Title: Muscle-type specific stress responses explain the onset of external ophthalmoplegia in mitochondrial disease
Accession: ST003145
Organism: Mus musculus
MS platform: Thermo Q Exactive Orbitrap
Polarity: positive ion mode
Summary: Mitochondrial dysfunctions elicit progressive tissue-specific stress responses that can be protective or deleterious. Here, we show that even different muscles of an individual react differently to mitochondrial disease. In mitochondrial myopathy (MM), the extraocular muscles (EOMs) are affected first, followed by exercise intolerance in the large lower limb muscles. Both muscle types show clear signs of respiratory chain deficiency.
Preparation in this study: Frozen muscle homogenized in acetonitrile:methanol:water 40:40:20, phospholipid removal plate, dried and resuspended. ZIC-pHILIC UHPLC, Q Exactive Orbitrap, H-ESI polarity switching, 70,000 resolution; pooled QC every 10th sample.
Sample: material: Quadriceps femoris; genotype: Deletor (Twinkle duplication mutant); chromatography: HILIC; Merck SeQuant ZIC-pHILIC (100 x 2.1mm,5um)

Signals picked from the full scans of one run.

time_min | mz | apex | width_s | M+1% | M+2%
9.77 | 336.088 | 2.3e5 | 6 | - | -
9.77 | 220.118 | 1.5e5 | 6 | - | -
9.79 | 262.103 | 8.1e5 | 6 | - | -
9.79 | 495.110 | 4.8e5 | 8 | - | -
9.79 | 86.096 | 3.6e5 | 10 | - | -
9.79 | 230.045 | 3.2e5 | 6 | - | -
9.79 | 130.159 | 3.1e5 | 12 | - | -
9.79 | 345.078 | 2.6e5 | 8 | - | -
9.79 | 211.119 | 2.5e5 | 10 | - | -
9.79 | 491.159 | 2.5e5 | 7 | - | -
9.79 | 469.198 | 1.9e5 | 6 | - | -
9.80 | 284.107 | 2.2e6 | 9 | - | -
9.80 | 60.081 | 1.9e6 | 5 | - | -
9.80 | 446.160 | 6.5e5 | 8 | - | -
9.80 | 283.111 | 6.3e5 | 8 | - | -
9.80 | 198.097 | 5.8e5 | 8 | - | -
9.80 | 508.140 | 5.3e5 | 6 | - | -
9.80 | 163.978 | 4.7e5 | 9 | - | -
9.80 | 98.984 | 4.6e5 | 5 | - | -
9.80 | 433.606 | 4.0e5 | 10 | - | -
9.80 | 361.088 | 2.9e5 | 9 | - | -
9.80 | 292.212 | 2.9e5 | 8 | - | -
9.80 | 69.045 | 2.5e5 | 16 | - | -
9.80 | 116.107 | 2.4e5 | 17 | - | -
9.80 | 100.112 | 2.2e5 | 15 | - | -
9.80 | 515.213 | 2.1e5 | 8 | - | -
9.80 | 59.072 | 1.7e5 | 5 | - | -
9.82 | 259.108 | 1.8e6 | 10 | - | -
9.82 | 104.107 | 1.4e6 | 9 | - | -
9.82 | 125.000 | 1.3e6 | 9 | - | -
9.82 | 58.065 | 8.1e5 | 10 | - | -
9.82 | 64.526 | 7.5e5 | 9 | - | -
9.82 | 633.155 | 3.9e5 | 6 | - | -
9.82 | 496.113 | 2.7e5 | 7 | - | -
9.82 | 430.193 | 2.4e5 | 6 | - | -
9.82 | 240.100 | 2.3e5 | 7 | - | -
9.82 | 59.073 | 2.2e5 | 7 | - | -
9.84 | 86.096 | 5.5e5 | 7 | - | -
9.84 | 58.065 | 3.6e5 | 9 | - | -
9.84 | 258.443 | 1.7e5 | 7 | - | -
9.86 | 255.145 | 2.0e6 | 7 | - | -
9.86 | 273.120 | 4.8e5 | 9 | - | -
9.86 | 64.969 | 3.0e5 | 7 | - | -
9.88 | 60.081 | 1.1e6 | 5 | - | -
9.88 | 562.083 | 8.3e5 | 10 | - | -
9.88 | 437.068 | 7.4e5 | 8 | - | -
9.88 | 454.094 | 5.8e5 | 8 | - | -
9.88 | 218.109 | 5.2e5 | 6 | - | -
9.88 | 69.563 | 3.2e5 | 8 | - | -
9.90 | 348.071 | 2.0e6 | 9 | - | -
9.90 | 634.594 | 1.8e6 | 8 | 49 | -
9.90 | 145.044 | 1.4e6 | 9 | - | -
9.90 | 55.673 | 1.0e6 | 9 | - | -
9.90 | 706.613 | 7.0e5 | 5 | - | -
9.90 | 110.007 | 4.6e5 | 10 | - | -
9.92 | 697.101 | 2.1e6 | 8 | 42 | -
9.92 | 295.027 | 9.9e5 | 9 | - | -
9.92 | 389.180 | 8.1e5 | 6 | - | -
9.92 | 705.616 | 7.6e5 | 8 | - | -
9.92 | 69.563 | 6.5e5 | 8 | - | -
9.92 | 187.039 | 6.1e5 | 10 | - | -
9.92 | 736.123 | 6.1e5 | 5 | - | -
9.92 | 643.610 | 4.5e5 | 7 | - | -
9.94 | 57.045 | 1.1e6 | 3 | - | -
9.94 | 80.964 | 7.9e5 | 8 | - | -
9.94 | 55.672 | 5.7e5 | 9 | - | -
9.96 | 125.983 | 1.1e6 | 15 | - | -
9.98 | 125.985 | 1.5e6 | 14 | - | -
9.98 | 127.028 | 8.5e5 | 12 | - | -
10.00 | 757.150 | 2.1e6 | 7 | - | -
10.02 | 763.204 | 2.2e6 | 6 | - | -
10.02 | 261.145 | 1.9e6 | 10 | - | -
10.02 | 56.346 | 6.8e5 | 5 | - | -
10.04 | 382.106 | 1.8e6 | 12 | - | -
10.06 | 135.084 | 1.5e6 | 21 | - | -
10.11 | 781.368 | 2.1e6 | 8 | - | -
10.13 | 115.050 | 1.4e6 | 15 | - | -
10.15 | 656.354 | 2.1e6 | 7 | - | -
10.19 | 245.136 | 1.1e6 | 10 | - | -
10.21 | 564.175 | 1.9e6 | 5 | - | -
10.21 | 230.096 | 1.4e6 | 12 | - | -
10.23 | 132.101 | 2.1e6 | 16 | - | -
10.23 | 433.106 | 1.7e6 | 9 | - | -
10.27 | 148.074 | 2.2e6 | 9 | - | -
10.27 | 454.160 | 1.9e6 | 7 | - | -
10.27 | 233.059 | 1.2e6 | 8 | - | -
10.27 | 293.146 | 1.2e6 | 5 | - | -
10.27 | 191.066 | 1.0e6 | 8 | - | -
10.29 | 179.049 | 2.1e6 | 9 | - | -
10.29 | 171.077 | 1.6e6 | 9 | - | -
10.29 | 129.066 | 1.6e6 | 15 | - | -
10.29 | 102.128 | 6.4e5 | 9 | - | -
10.29 | 56.050 | 4.8e5 | 10 | - | -
10.31 | 147.071 | 1.6e6 | 5 | - | -
10.31 | 343.165 | 1.2e6 | 15 | - | -
10.31 | 330.073 | 5.0e5 | 7 | - | -
10.33 | 326.108 | 1.1e6 | 9 | - | -
10.33 | 87.055 | 9.9e5 | 20 | - | -
10.33 | 120.066 | 6.9e5 | 9 | - | -
10.33 | 242.133 | 4.8e5 | 9 | - | -
10.33 | 290.087 | 4.7e5 | 6 | - | -
10.33 | 76.022 | 4.5e5 | 7 | - | -
10.35 | 190.119 | 2.1e6 | 8 | - | -
10.35 | 377.099 | 1.7e6 | 7 | - | -
10.35 | 169.061 | 1.4e6 | 7 | - | -
10.35 | 348.071 | 1.2e6 | 10 | - | -
10.35 | 123.040 | 1.1e6 | 6 | - | -
10.35 | 130.159 | 4.2e5 | 7 | - | -
10.35 | 91.687 | 3.4e5 | 8 | - | -
10.37 | 190.071 | 5.9e5 | 7 | - | -
10.38 | 534.198 | 9.8e5 | 13 | - | -
10.40 | 81.045 | 7.5e5 | 15 | - | -
10.40 | 58.065 | 4.6e5 | 10 | - | -
10.44 | 88.076 | 1.3e6 | 17 | - | -
10.44 | 265.070 | 3.6e5 | 14 | - | -
10.46 | 95.060 | 8.3e5 | 5 | - | -
10.46 | 58.065 | 5.0e5 | 7 | - | -
10.46 | 144.982 | 3.4e5 | 9 | - | -
10.48 | 249.096 | 1.3e6 | 17 | - | -
10.48 | 122.071 | 1.2e6 | 12 | - | -
10.48 | 152.082 | 1.2e6 | 10 | - | -
10.48 | 56.778 | 1.1e6 | 14 | - | -
10.48 | 192.077 | 7.7e5 | 15 | - | -
10.48 | 138.066 | 6.3e5 | 15 | - | -
10.48 | 146.071 | 6.2e5 | 7 | - | -
10.48 | 185.071 | 4.1e5 | 10 | - | -
10.48 | 211.085 | 3.6e5 | 13 | - | -
10.48 | 113.000 | 3.2e5 | 8 | - | -
10.48 | 94.052 | 2.4e5 | 12 | - | -
10.50 | 497.211 | 1.5e6 | 7 | - | -
10.50 | 442.170 | 8.0e5 | 8 | - | -
10.50 | 679.327 | 7.5e5 | 7 | - | -
10.50 | 166.098 | 4.8e5 | 13 | - | -
10.50 | 227.387 | 4.3e5 | 10 | - | -
10.50 | 226.839 | 4.1e5 | 9 | - | -
10.50 | 93.044 | 2.1e5 | 7 | - | -
10.52 | 227.096 | 2.0e6 | 8 | - | -
10.52 | 180.077 | 1.7e6 | 13 | - | -
10.52 | 272.100 | 6.5e5 | 12 | - | -
10.54 | 82.052 | 1.9e6 | 14 | - | -
10.54 | 86.060 | 1.6e6 | 8 | - | -
10.54 | 72.044 | 1.5e6 | 9 | - | -
10.54 | 128.018 | 1.2e6 | 9 | - | -
10.54 | 227.209 | 1.2e6 | 8 | - | -
10.54 | 81.045 | 7.6e5 | 5 | - | -
10.54 | 114.562 | 7.0e5 | 10 | - | -
10.54 | 210.107 | 5.8e5 | 14 | - | -
10.54 | 156.139 | 5.2e5 | 17 | - | -
10.54 | 290.110 | 4.6e5 | 12 | - | -
10.54 | 157.074 | 3.6e5 | 13 | - | -
10.56 | 87.044 | 1.3e6 | 8 | - | -
10.56 | 136.022 | 4.6e5 | 30 | - | -
10.56 | 182.093 | 3.9e5 | 12 | - | -
10.58 | 362.086 | 6.2e5 | 15 | - | -
10.60 | 203.223 | 1.3e6 | 20 | - | -
10.60 | 219.098 | 4.3e5 | 3 | - | -
10.60 | 105.074 | 3.9e5 | 9 | - | -
10.60 | 193.144 | 3.3e5 | 21 | - | -
10.60 | 165.086 | 2.8e5 | 6 | - | -
10.62 | 162.076 | 2.2e6 | 9 | - | -
10.62 | 146.118 | 7.6e5 | 15 | - | -
10.62 | 164.067 | 3.1e5 | 5 | - | -
10.62 | 272.172 | 3.0e5 | 10 | - | -
10.62 | 309.227 | 2.3e5 | 30 | - | -
10.62 | 183.087 | 1.8e5 | 6 | - | -
10.64 | 242.077 | 1.1e6 | 8 | - | -
10.64 | 562.095 | 3.9e5 | 7 | - | -
10.64 | 482.198 | 2.2e5 | 7 | - | -
10.64 | 115.063 | 1.2e5 | 15 | - | -
10.66 | 285.120 | 1.2e6 | 10 | 14 | -
10.66 | 345.140 | 2.1e5 | 9 | - | -
10.68 | 59.061 | 1.7e6 | 13 | - | -
10.68 | 211.119 | 8.4e5 | 9 | - | -
10.68 | 144.066 | 3.7e5 | 10 | - | -
10.68 | 195.088 | 3.2e5 | 28 | - | -
10.68 | 124.087 | 3.1e5 | 33 | - | -
10.68 | 147.113 | 1.4e5 | 8 | - | -
10.68 | 134.077 | 1.4e5 | 7 | - | -
10.68 | 125.071 | 1.2e5 | 15 | - | -
10.68 | 333.177 | 1.2e5 | 8 | - | -
10.68 | 302.135 | 1.2e5 | 6 | - | -
10.69 | 276.167 | 7.1e5 | 7 | - | -
10.69 | 242.133 | 7.0e5 | 20 | - | -
10.69 | 161.129 | 4.2e5 | 12 | - | -
10.69 | 234.134 | 1.7e5 | 31 | - | -
10.69 | 306.094 | 1.3e5 | 12 | - | -
10.69 | 242.127 | 1.1e5 | 7 | - | -
10.69 | 203.114 | 1.0e5 | 7 | - | -
10.69 | 171.090 | 9.5e4 | 20 | - | -
10.71 | 88.039 | 2.0e6 | 10 | - | -
10.71 | 448.166 | 8.7e5 | 8 | 19 | -
10.71 | 116.034 | 7.5e5 | 10 | - | -
10.71 | 218.150 | 7.0e5 | 9 | - | -
10.71 | 273.119 | 6.8e5 | 12 | - | -
10.71 | 180.062 | 5.1e5 | 10 | - | -
10.71 | 343.165 | 4.7e5 | 9 | - | -
10.71 | 150.076 | 4.2e5 | 9 | - | -
10.71 | 248.161 | 2.8e5 | 8 | - | -
10.71 | 336.140 | 2.4e5 | 7 | - | -
10.71 | 239.081 | 2.4e5 | 10 | - | -
10.71 | 77.036 | 1.9e5 | 7 | - | -
10.71 | 309.130 | 1.8e5 | 8 | - | -
10.71 | 201.054 | 1.7e5 | 15 | - | -
10.71 | 56.013 | 1.5e5 | 12 | - | -
10.71 | 335.064 | 1.5e5 | 10 | - | -
10.73 | 214.091 | 2.1e6 | 33 | 9 | -
10.73 | 246.156 | 1.1e6 | 9 | - | -
10.73 | 212.091 | 8.3e5 | 10 | - | -
10.73 | 117.066 | 4.9e5 | 10 | - | -
10.73 | 348.071 | 4.4e5 | 35 | - | -
10.73 | 166.086 | 2.5e5 | 34 | - | -
10.73 | 338.102 | 2.1e5 | 9 | - | -
10.73 | 140.082 | 1.4e5 | 12 | - | -
10.73 | 215.114 | 9.3e4 | 5 | - | -
10.75 | 476.162 | 1.3e6 | 8 | 17 | -
10.75 | 164.092 | 8.2e5 | 8 | - | -
10.75 | 76.041 | 7.0e5 | 6 | - | -
10.75 | 378.072 | 6.9e5 | 9 | - | -
10.75 | 328.126 | 5.4e5 | 6 | - | -
10.75 | 74.024 | 4.9e5 | 10 | - | -
10.75 | 264.040 | 4.2e5 | 9 | - | -
10.75 | 84.044 | 3.4e5 | 10 | - | -
10.75 | 112.051 | 3.1e5 | 8 | - | -
10.75 | 245.563 | 3.1e5 | 6 | - | -
10.75 | 176.092 | 3.0e5 | 8 | - | -
10.75 | 429.202 | 3.0e5 | 12 | - | -
10.75 | 360.061 | 2.9e5 | 7 | - | -
10.75 | 76.043 | 1.7e5 | 3 | - | -
10.77 | 113.071 | 1.5e6 | 5 | 9 | -
10.77 | 560.079 | 1.3e6 | 10 | - | -
10.77 | 171.096 | 6.4e5 | 20 | 19 | -
10.77 | 380.124 | 2.8e5 | 8 | - | -
10.77 | 74.071 | 1.5e5 | 26 | - | -
10.77 | 664.116 | 1.1e5 | 21 | - | -
10.79 | 224.128 | 2.1e6 | 52 | 15 | -
10.79 | 190.108 | 1.1e6 | 33 | 13 | -
10.79 | 115.087 | 8.4e5 | 10 | - | -
10.79 | 247.048 | 5.1e5 | 29 | - | -
10.79 | 201.087 | 4.9e5 | 9 | - | -
10.79 | 275.135 | 2.5e5 | 10 | - | -
10.79 | 166.046 | 2.4e5 | 24 | - | -
10.79 | 232.093 | 2.4e5 | 14 | - | -
10.79 | 219.111 | 2.3e5 | 10 | - | -
10.79 | 168.069 | 1.9e5 | 24 | - | -
10.79 | 300.646 | 1.9e5 | 15 | - | -
10.79 | 196.170 | 1.7e5 | 19 | - | -
10.79 | 184.181 | 1.5e5 | 15 | - | -
10.79 | 393.209 | 1.5e5 | 6 | - | -
10.79 | 146.081 | 1.4e5 | 13 | - | -
10.79 | 278.125 | 9.1e4 | 7 | - | -
10.81 | 70.065 | 2.2e6 | 7 | 6 | -
10.81 | 177.101 | 2.1e6 | 10 | 5 | -
10.81 | 351.199 | 1.1e6 | 8 | 12 | -
10.81 | 133.097 | 7.0e5 | 10 | - | -
10.81 | 248.053 | 6.3e5 | 13 | - | -
10.81 | 160.074 | 5.4e5 | 9 | - | -
10.81 | 158.093 | 5.3e5 | 9 | - | -
10.81 | 306.059 | 4.4e5 | 7 | - | -
10.81 | 387.191 | 4.1e5 | 9 | - | -
10.81 | 141.066 | 3.9e5 | 9 | - | -
10.81 | 200.103 | 3.6e5 | 10 | - | -
10.81 | 114.055 | 2.8e5 | 10 | - | -
10.81 | 85.028 | 2.5e5 | 14 | - | -
10.81 | 190.048 | 2.1e5 | 8 | - | -
10.81 | 220.093 | 2.0e5 | 8 | - | -
10.81 | 518.219 | 1.8e5 | 12 | - | -
10.81 | 187.012 | 1.7e5 | 13 | - | -
10.81 | 174.017 | 1.5e5 | 6 | - | -
10.81 | 131.082 | 1.3e5 | 10 | - | -
10.81 | 60.081 | 1.2e5 | 20 | - | -
10.81 | 176.352 | 1.1e5 | 7 | - | -
10.81 | 84.081 | 1.1e5 | 20 | - | -
10.81 | 364.064 | 1.1e5 | 5 | - | -
10.81 | 233.059 | 1.1e5 | 22 | - | -
10.83 | 116.071 | 1.1e6 | 19 | - | -
10.83 | 98.984 | 8.4e5 | 10 | - | -
10.83 | 222.113 | 6.6e5 | 33 | - | -
10.83 | 249.064 | 6.2e5 | 13 | - | -
10.83 | 72.081 | 5.8e5 | 14 | - | -
10.83 | 194.118 | 5.2e5 | 51 | - | -
10.83 | 97.040 | 4.3e5 | 47 | - | -
10.83 | 176.040 | 3.5e5 | 9 | - | -
10.83 | 202.180 | 3.2e5 | 45 | - | -
10.83 | 144.982 | 3.0e5 | 27 | - | -
10.83 | 130.098 | 2.9e5 | 10 | - | -
10.83 | 140.011 | 2.9e5 | 10 | - | -
10.83 | 453.138 | 2.9e5 | 10 | - | -
10.83 | 515.137 | 2.8e5 | 9 | - | -
10.83 | 176.116 | 2.7e5 | 10 | - | -
10.83 | 561.082 | 2.5e5 | 10 | - | -
10.83 | 232.037 | 1.6e5 | 12 | - | -
10.83 | 159.022 | 1.5e5 | 7 | - | -
10.83 | 159.085 | 1.3e5 | 6 | - | -
10.83 | 288.119 | 1.3e5 | 8 | - | -
10.83 | 151.087 | 1.2e5 | 15 | - | -
10.83 | 313.176 | 1.2e5 | 22 | - | -
10.83 | 172.153 | 1.1e5 | 14 | - | -
10.83 | 182.166 | 9.4e4 | 16 | - | -
10.83 | 239.099 | 9.2e4 | 6 | - | -
10.85 | 284.053 | 6.4e5 | 10 | - | -
10.85 | 176.088 | 2.7e5 | 5 | - | -
10.85 | 193.134 | 2.4e5 | 9 | - | -
10.85 | 226.038 | 2.3e5 | 9 | - | -
10.85 | 146.980 | 1.5e5 | 20 | - | -
10.85 | 176.962 | 1.3e5 | 9 | - | -
10.85 | 160.097 | 1.0e5 | 16 | - | -
10.85 | 176.169 | 1.0e5 | 7 | - | -
10.85 | 140.144 | 9.0e4 | 14 | - | -
10.85 | 159.065 | 8.5e4 | 8 | - | -
10.85 | 173.081 | 8.5e4 | 14 | - | -
10.87 | 302.064 | 5.0e5 | 12 | - | -
10.87 | 97.028 | 4.9e5 | 7 | - | -
10.87 | 400.075 | 2.2e5 | 8 | - | -
10.87 | 139.018 | 2.0e5 | 29 | - | -
10.87 | 248.032 | 1.8e5 | 24 | - | -
10.87 | 300.085 | 1.7e5 | 9 | - | -
10.87 | 441.100 | 1.6e5 | 11 | - | -
10.87 | 500.138 | 1.5e5 | 8 | - | -
10.87 | 69.034 | 1.1e5 | 9 | - | -
10.87 | 167.107 | 8.0e4 | 21 | - | -
10.89 | 276.119 | 1.5e6 | 14 | 13 | -
10.89 | 139.123 | 3.8e5 | 56 | - | -
10.89 | 573.142 | 2.0e5 | 9 | - | -
10.89 | 115.039 | 2.0e5 | 8 | - | -
10.89 | 492.192 | 1.7e5 | 12 | - | -
10.89 | 246.080 | 1.4e5 | 19 | - | -
10.89 | 232.030 | 1.1e5 | 8 | - | -
10.89 | 423.020 | 1.0e5 | 7 | - | -
10.89 | 144.138 | 9.4e4 | 9 | - | -
10.91 | 59.061 | 2.0e6 | 15 | 3 | -
10.91 | 128.018 | 1.1e6 | 7 | - | -
10.91 | 315.059 | 1.0e6 | 9 | 14 | -
10.91 | 258.109 | 8.3e5 | 6 | - | -
10.91 | 116.011 | 7.5e5 | 11 | - | -
10.91 | 608.089 | 5.7e5 | 12 | 17 | -
10.91 | 72.056 | 4.9e5 | 5 | - | -
10.91 | 212.103 | 3.7e5 | 8 | - | -
10.91 | 468.138 | 3.6e5 | 6 | - | -
10.91 | 121.069 | 3.5e5 | 5 | - | -
10.91 | 91.058 | 2.8e5 | 7 | - | -
10.91 | 625.115 | 1.9e5 | 13 | - | -
10.91 | 102.066 | 1.6e5 | 22 | - | -
10.91 | 332.085 | 1.3e5 | 6 | - | -
10.91 | 343.124 | 1.2e5 | 14 | - | -
10.93 | 123.055 | 2.0e6 | 42 | - | -
10.93 | 61.040 | 1.3e6 | 12 | - | -
10.93 | 342.070 | 1.1e6 | 11 | 14 | -
10.93 | 205.082 | 9.3e5 | 15 | - | -
10.93 | 212.043 | 6.6e5 | 8 | - | -
10.93 | 195.006 | 5.7e5 | 12 | - | -
10.93 | 339.070 | 4.6e5 | 9 | - | -
10.93 | 164.067 | 4.6e5 | 26 | - | -
10.93 | 85.028 | 4.0e5 | 8 | - | -
10.93 | 130.061 | 3.8e5 | 9 | - | -
10.93 | 204.087 | 3.6e5 | 16 | 22 | -
10.93 | 141.051 | 2.6e5 | 6 | - | -
10.93 | 282.119 | 2.4e5 | 12 | - | -
10.93 | 202.108 | 2.3e5 | 7 | - | -
10.93 | 257.153 | 2.2e5 | 19 | - | -
10.93 | 151.097 | 1.8e5 | 18 | - | -
10.93 | 125.038 | 1.7e5 | 23 | - | -
10.93 | 259.093 | 1.5e5 | 12 | - | -
10.93 | 227.066 | 1.4e5 | 7 | - | -
10.93 | 149.023 | 1.4e5 | 33 | - | -
10.93 | 100.112 | 1.3e5 | 13 | - | -
10.93 | 292.103 | 1.2e5 | 9 | - | -
10.93 | 99.055 | 9.6e4 | 21 | - | -
10.93 | 167.154 | 8.1e4 | 8 | - | -
10.93 | 401.140 | 8.1e4 | 9 | - | -
10.95 | 270.101 | 1.6e6 | 9 | - | -
10.95 | 342.140 | 1.3e6 | 16 | 14 | -
10.95 | 332.157 | 1.1e6 | 9 | 17 | -
10.95 | 163.060 | 5.5e5 | 19 | - | -
10.95 | 145.050 | 4.5e5 | 18 | - | -
10.95 | 615.155 | 3.1e5 | 9 | - | -
10.95 | 443.134 | 3.1e5 | 14 | - | -
10.95 | 324.059 | 2.9e5 | 12 | - | -
10.95 | 376.145 | 2.9e5 | 15 | - | -
10.95 | 212.086 | 2.9e5 | 26 | - | -
10.95 | 702.266 | 2.8e5 | 8 | 32 | -
10.95 | 667.159 | 2.7e5 | 9 | - | -
10.95 | 101.035 | 2.3e5 | 8 | - | -
10.95 | 127.039 | 1.9e5 | 11 | - | -
10.95 | 462.896 | 1.9e5 | 12 | 79 | -
10.95 | 329.149 | 1.4e5 | 5 | - | -
10.95 | 305.072 | 1.1e5 | 9 | - | -
10.95 | 250.094 | 1.1e5 | 15 | - | -
10.95 | 274.092 | 1.0e5 | 9 | - | -
10.95 | 119.058 | 9.5e4 | 8 | - | -
10.95 | 186.185 | 9.2e4 | 16 | - | -
10.95 | 128.071 | 9.0e4 | 16 | - | -
10.95 | 400.244 | 8.5e4 | 14 | - | -
10.97 | 298.097 | 2.7e5 | 23 | - | -
10.97 | 124.041 | 1.4e5 | 28 | - | -
10.99 | 399.145 | 2.0e6 | 9 | 16 | -
10.99 | 137.046 | 1.5e6 | 5 | - | -
10.99 | 388.181 | 1.5e6 | 12 | 17 | -
10.99 | 187.071 | 3.3e5 | 8 | - | -
10.99 | 381.080 | 1.5e5 | 11 | - | -
10.99 | 277.139 | 1.5e5 | 7 | - | -
